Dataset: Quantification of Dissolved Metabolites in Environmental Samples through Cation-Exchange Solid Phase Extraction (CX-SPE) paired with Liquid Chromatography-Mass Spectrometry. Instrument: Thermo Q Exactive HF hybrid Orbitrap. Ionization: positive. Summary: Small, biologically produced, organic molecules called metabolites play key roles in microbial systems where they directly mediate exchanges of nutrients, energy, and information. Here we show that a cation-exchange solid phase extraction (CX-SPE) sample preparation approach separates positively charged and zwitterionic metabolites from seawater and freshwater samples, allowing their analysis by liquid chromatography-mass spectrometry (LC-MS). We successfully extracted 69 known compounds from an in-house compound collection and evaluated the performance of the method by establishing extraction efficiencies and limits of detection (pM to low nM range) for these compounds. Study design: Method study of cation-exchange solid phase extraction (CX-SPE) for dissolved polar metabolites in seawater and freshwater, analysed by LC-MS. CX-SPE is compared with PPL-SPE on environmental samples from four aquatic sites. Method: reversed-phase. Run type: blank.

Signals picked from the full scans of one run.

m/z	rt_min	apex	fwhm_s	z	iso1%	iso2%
420.166	8.37	1.6e5	5	-	-	-
102.027	8.37	7.3e4	2	-	-	-
222.538	8.37	6.7e4	5	-	-	-
195.138	8.37	5.4e4	5	-	-	-
392.134	8.37	2.3e5	5	1	26	-
102.092	8.37	2.0e5	8	-	-	-
412.068	8.37	5.8e4	6	-	-	-
237.091	8.38	8.3e4	4	-	-	-
342.134	8.38	5.3e4	5	-	-	-
397.090	8.39	7.2e4	4	-	-	-
314.139	8.39	5.5e4	5	-	-	-
183.989	8.39	5.4e4	11	-	-	-
257.081	8.40	4.8e4	10	-	-	-
288.175	8.40	8.6e4	3	-	-	-
219.175	8.40	5.1e4	2	-	-	-
278.248	8.41	1.0e5	3	-	-	-
252.244	8.41	1.3e5	11	-	-	-
156.991	8.42	1.5e5	13	-	-	-
528.130	8.42	6.0e4	4	-	-	-
349.936	8.42	4.8e4	19	-	-	-
442.202	8.43	5.6e4	7	-	-	-
124.041	8.43	1.3e5	5	-	-	-
229.180	8.43	7.3e4	9	-	-	-
183.989	8.44	5.3e4	3	-	-	-
181.015	8.44	5.1e4	10	-	-	-
193.159	8.44	1.4e5	9	-	-	-
201.034	8.44	1.3e5	414	-	-	-
103.034	8.44	5.5e4	5	-	-	-
194.118	8.45	1.7e5	435	-	-	-
211.169	8.45	1.6e5	7	-	-	-
195.115	8.45	5.0e4	8	-	-	-
175.148	8.45	1.0e5	6	-	-	-
174.602	8.45	8.6e4	8	-	-	-
95.086	8.45	7.6e4	8	-	-	-
109.102	8.46	7.7e4	10	-	-	-
179.143	8.46	6.9e4	4	-	-	-
251.181	8.47	5.6e4	7	-	-	-
94.547	8.48	7.6e4	3	-	-	-
175.112	8.48	5.8e4	8	-	-	-
354.170	8.48	5.7e4	4	-	-	-
250.178	8.48	3.8e5	9	-	-	-
319.133	8.48	9.9e4	5	-	-	-
418.238	8.48	4.8e4	4	-	-	-
470.233	8.50	7.3e4	4	-	-	-
102.092	8.51	1.8e5	7	-	-	-
111.541	8.52	2.5e5	290	-	-	-
331.133	8.52	8.7e4	4	-	-	-
183.989	8.52	6.2e4	9	-	-	-
412.176	8.52	6.1e4	4	-	-	-
277.018	8.53	1.8e5	7	-	-	-
209.077	8.54	1.2e5	19	-	-	-
111.117	8.54	4.8e4	3	-	-	-
278.011	8.54	1.3e5	7	-	-	-
199.169	8.54	9.5e4	4	-	-	-
269.186	8.55	4.9e4	3	-	-	-
268.180	8.56	2.1e5	3	-	-	-
284.041	8.56	3.1e5	13	1	14	-
142.034	8.57	1.5e5	118	-	-	-
201.560	8.57	7.1e4	9	-	-	-
246.149	8.57	7.1e4	2	-	-	-
222.535	8.57	7.4e4	10	-	-	-
188.564	8.58	3.8e5	18	-	-	-
102.092	8.58	1.7e5	5	-	-	-
311.186	8.58	1.2e5	8	-	-	-
295.227	8.59	2.0e5	5	-	-	-
153.127	8.59	5.3e4	5	-	-	-
124.041	8.59	1.2e5	7	-	-	-
277.216	8.59	1.1e5	4	-	-	-
270.128	8.59	6.6e4	3	-	-	-
341.233	8.59	5.9e4	4	-	-	-
376.270	8.60	1.8e5	4	1	21	-
285.156	8.60	4.7e4	6	-	-	-
271.003	8.60	1.3e5	9	-	-	-
311.155	8.60	8.4e4	4	-	-	-
245.175	8.61	5.9e4	3	-	-	-
102.042	8.62	6.6e4	3	-	-	-
297.076	8.62	4.8e4	3	-	-	-
124.041	8.62	1.4e5	6	-	-	-
188.599	8.64	5.4e4	3	-	-	-
450.140	8.64	3.1e5	4	1	22	-
335.128	8.64	8.2e4	3	-	-	-
215.164	8.64	5.4e4	4	-	-	-
478.171	8.65	1.9e5	4	-	-	-
104.009	8.65	1.3e5	134	-	-	-
400.140	8.65	5.5e4	4	-	-	-
455.095	8.66	7.2e4	4	-	-	-
237.091	8.67	6.4e4	6	-	-	-
102.092	8.67	2.0e5	13	-	-	-
392.134	8.67	1.2e5	6	-	-	-
241.086	8.67	7.3e4	16	-	-	-
226.123	8.68	3.8e5	3	1	16	-
167.549	8.68	1.4e5	13	-	-	-
183.989	8.68	6.0e4	10	-	-	-
479.175	8.68	4.8e4	4	-	-	-
277.180	8.68	4.7e4	3	-	-	-
418.238	8.69	6.2e4	7	-	-	-
470.233	8.69	4.7e4	5	-	-	-
183.081	8.70	1.7e5	4	-	-	-
209.077	8.70	1.4e5	8	-	-	-
319.133	8.71	6.1e4	4	-	-	-
156.991	8.72	1.4e5	14	-	-	-
343.296	8.72	1.3e5	4	1	19	-
111.021	8.72	3.9e5	14	-	-	-
279.232	8.75	2.0e5	3	1	20	-
403.227	8.75	8.3e4	3	-	-	-
206.622	8.75	7.8e4	2	-	-	-
227.136	8.75	3.2e5	3	2	24	-
297.243	8.75	2.9e5	3	1	19	-
315.253	8.75	1.2e5	2	-	-	-
432.239	8.75	6.2e4	3	-	-	-
355.246	8.76	6.9e4	4	-	-	-
199.081	8.76	6.2e4	4	-	-	-
149.060	8.76	1.2e5	5	-	-	-
178.568	8.77	1.1e5	3	-	-	-
121.029	8.77	7.1e4	4	-	-	-
335.128	8.78	1.0e5	4	-	-	-
188.564	8.78	3.8e5	12	-	-	-
181.015	8.80	5.0e4	19	-	-	-
124.041	8.81	1.3e5	8	-	-	-
353.215	8.81	9.6e4	3	-	-	-
183.989	8.81	5.1e4	9	-	-	-
213.091	8.82	1.2e5	11	-	-	-
399.211	8.83	1.0e5	3	-	-	-
308.259	8.84	1.4e5	5	1	21	-
209.077	8.84	9.5e4	3	-	-	-
331.191	8.85	1.0e5	3	1	30	-
230.248	8.85	9.8e4	8	-	-	-
426.207	8.86	5.3e4	4	-	-	-
102.092	8.87	1.8e5	3	-	-	-
94.546	8.87	1.2e5	14	-	-	-
185.154	8.87	5.2e4	7	-	-	-
442.202	8.88	6.1e4	4	-	-	-
162.985	8.89	8.6e4	261	-	-	-
217.122	8.89	5.7e4	9	-	-	-
209.077	8.90	1.3e5	9	-	-	-
294.197	8.91	4.8e4	8	-	-	-
156.991	8.91	1.5e5	26	-	-	-
460.912	8.91	1.3e5	3	-	-	-
458.914	8.91	8.1e4	3	-	-	-
462.909	8.91	6.2e4	4	-	-	-
434.913	8.92	8.0e4	3	-	-	-
419.885	8.92	6.0e4	2	-	-	-
102.092	8.92	1.6e5	2	-	-	-
222.531	8.92	7.6e4	3	-	-	-
93.022	8.93	8.1e4	90	-	-	-
390.155	8.93	7.9e4	6	-	-	-
102.092	8.94	1.8e5	2	-	-	-
339.153	8.94	1.8e5	7	1	22	-
124.041	8.94	1.2e5	9	-	-	-
424.174	8.94	1.1e5	7	-	-	-
167.070	8.94	8.7e4	9	-	-	-
439.201	8.95	1.0e5	7	-	-	-
193.102	8.95	6.7e4	2	-	-	-
465.201	8.95	2.5e5	7	1	29	-
192.096	8.95	1.8e5	3	-	-	-
474.211	8.96	2.8e5	8	-	-	-
362.124	8.96	1.1e5	7	-	-	-
113.036	8.96	8.3e4	10	-	-	-
253.086	8.96	5.5e4	6	-	-	-
135.097	8.97	2.3e5	3	1	17	-
123.551	8.97	1.1e5	26	-	-	-
193.102	8.97	6.5e4	2	-	-	-
313.179	8.97	5.7e4	3	-	-	-
94.546	8.97	1.3e5	10	-	-	-
307.097	8.98	9.1e4	3	-	-	-
95.050	8.98	3.5e5	4	-	-	-
475.214	8.98	8.8e4	6	-	-	-
187.094	8.98	7.9e4	3	-	-	-
319.133	8.99	2.0e5	4	1	23	-
207.175	8.99	1.1e5	5	-	-	-
433.184	8.99	7.6e4	6	-	-	-
153.993	8.99	5.5e4	26	-	-	-
207.607	8.99	7.7e4	4	-	-	-
498.120	8.99	7.5e4	4	-	-	-
102.092	9.00	1.8e5	3	-	-	-
276.989	9.01	2.3e5	321	-	-	-
228.105	9.01	8.2e4	4	-	-	-
348.160	9.02	6.6e4	7	-	-	-
106.029	9.04	1.0e5	54	-	-	-
183.989	9.04	5.0e4	9	-	-	-
181.014	9.04	4.9e4	4	-	-	-
116.977	9.06	1.3e5	88	-	-	-
437.044	9.06	1.0e5	9	-	-	-
111.522	9.06	4.7e4	28	-	-	-
253.180	9.06	1.0e5	3	-	-	-
167.549	9.07	1.3e5	40	-	-	-
209.077	9.07	1.3e5	5	-	-	-
420.129	9.07	6.2e4	4	-	-	-
209.190	9.08	1.3e5	5	-	-	-
329.005	9.08	6.8e4	3	-	-	-
95.050	9.09	3.9e5	4	-	-	-
327.008	9.09	7.3e4	3	-	-	-
255.196	9.09	6.6e4	4	-	-	-
183.989	9.09	5.3e4	3	-	-	-
101.980	9.09	4.9e4	1	-	-	-
215.994	9.09	4.7e4	36	-	-	-
227.201	9.10	5.6e4	10	-	-	-
171.006	9.10	2.5e5	631	-	-	-
301.285	9.10	6.2e4	3	-	-	-
188.102	9.10	5.9e4	3	-	-	-
